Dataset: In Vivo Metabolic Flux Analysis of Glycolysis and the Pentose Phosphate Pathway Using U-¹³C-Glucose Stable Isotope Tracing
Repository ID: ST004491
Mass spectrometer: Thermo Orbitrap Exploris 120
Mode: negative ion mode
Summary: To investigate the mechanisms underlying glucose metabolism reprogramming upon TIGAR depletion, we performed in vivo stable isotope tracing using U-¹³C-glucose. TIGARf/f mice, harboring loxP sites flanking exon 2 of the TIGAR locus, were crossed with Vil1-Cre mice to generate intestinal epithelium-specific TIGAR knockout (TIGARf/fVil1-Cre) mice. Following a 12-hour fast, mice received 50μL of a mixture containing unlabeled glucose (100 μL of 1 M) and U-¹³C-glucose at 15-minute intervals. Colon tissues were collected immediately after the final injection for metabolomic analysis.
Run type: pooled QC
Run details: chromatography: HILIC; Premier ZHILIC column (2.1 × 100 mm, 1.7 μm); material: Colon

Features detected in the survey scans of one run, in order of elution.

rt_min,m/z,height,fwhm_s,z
4.27,156.0278,1.9e5,3,-
4.27,119.9761,1.8e5,10,-
4.27,105.0193,1.0e5,7,1
4.27,100.9336,3.8e4,2,-
4.27,115.9207,3.5e4,3,-
4.27,143.9155,3.1e4,9,-
4.27,134.8652,2.2e4,14,-
4.27,113.0243,1.1e5,3,-
4.27,111.0088,1.1e5,6,-
4.27,135.0339,8.6e4,2,-
4.27,98.9490,8.0e4,4,-
4.27,124.9880,6.8e4,4,-
4.28,80.0016,2.6e5,4,-
4.28,96.0203,2.5e5,2,-
4.28,118.0159,2.0e5,11,-
4.28,114.0560,9.1e4,4,-
4.28,108.0315,6.9e4,7,-
4.28,120.0205,6.3e4,19,-
4.28,75.0218,2.7e4,3,-
4.28,103.0175,2.7e4,3,-
4.29,117.0206,1.5e5,13,1
4.29,84.0454,6.7e4,2,-
4.29,122.0346,4.5e4,4,-
4.29,119.0361,3.5e4,10,-
4.30,96.0203,2.4e5,2,-
4.30,85.0295,2.4e5,6,1
4.30,84.9908,1.7e5,2,-
4.30,104.0128,1.4e5,6,-
4.31,113.0244,1.5e5,5,1
4.31,101.0720,1.2e5,4,1
4.31,146.0595,1.1e5,3,-
4.31,125.0358,6.3e4,9,-
4.31,82.0298,3.9e4,4,-
4.31,99.0563,2.3e4,4,-
4.32,84.0455,9.6e4,3,-
4.32,72.0172,1.9e4,9,-
4.32,73.0296,1.7e5,3,-
4.32,123.9021,4.7e4,14,-
4.32,123.0312,1.9e4,10,-
4.33,85.0295,2.0e5,5,1
4.33,103.0175,3.0e4,3,-
4.33,125.9001,2.4e4,12,-
4.34,73.0295,1.9e5,8,-
4.34,72.9931,7.5e4,3,-
4.34,98.0248,4.5e4,6,-
4.34,85.9996,4.1e4,36,-
4.35,98.9490,6.8e4,3,-
4.36,134.8946,2.1e5,3,-
4.36,80.9168,3.1e4,3,-
4.36,112.9880,2.7e4,3,-
4.36,78.9189,2.7e4,3,-
4.36,135.8948,2.3e4,3,-
4.37,124.0073,2.2e5,2,-
4.37,136.8916,6.8e4,3,-
4.37,117.9286,6.7e4,3,1
4.37,146.9659,5.9e4,2,-
4.37,105.0192,5.2e4,2,-
4.37,98.0247,4.5e4,3,-
4.37,143.9155,2.1e4,3,-
4.37,115.9206,2.0e4,2,-
4.37,84.0454,6.7e4,2,-
4.38,114.0560,9.1e4,5,-
4.38,131.0458,3.3e4,1,-
4.38,110.0441,2.1e4,5,-
4.39,101.0720,9.1e4,3,-
4.39,113.0355,7.0e4,1,-
4.39,145.0553,6.0e4,5,-
4.39,131.0712,5.1e4,3,-
4.39,104.0354,2.8e4,3,-
4.40,124.0073,2.3e5,7,-
4.40,78.9590,2.2e5,2,-
4.40,85.0296,1.0e5,5,-
4.40,95.0250,9.9e4,1,-
4.40,72.0091,9.0e4,2,-
4.40,129.0557,5.9e4,62,-
4.40,103.0175,2.6e4,3,-
4.41,105.0193,1.2e5,3,1
4.41,70.0298,1.0e5,1,1
4.41,102.0560,9.8e4,2,-
4.41,152.9958,5.6e4,5,-
4.41,122.0346,4.4e4,5,-
4.41,158.0458,2.2e4,3,-
4.42,109.0408,2.5e5,2,-
4.42,145.0980,2.7e4,3,-
4.42,111.0200,1.3e5,2,-
4.42,92.0128,9.3e4,15,-
4.42,96.0091,5.7e4,5,-
4.42,111.0311,2.0e4,7,-
4.43,132.0495,2.6e5,3,1
4.43,70.0298,2.3e5,2,1
4.43,109.0155,1.2e5,6,1
4.43,71.0251,9.9e4,3,-
4.43,132.0434,4.1e4,4,-
4.43,116.0071,2.3e4,7,-
4.44,96.0203,2.6e5,4,-
4.44,102.0560,2.1e5,3,1
4.44,73.0295,1.6e5,4,-
4.44,104.0128,1.5e5,2,1
4.44,108.0315,7.5e4,8,-
4.44,153.0279,4.3e4,3,-
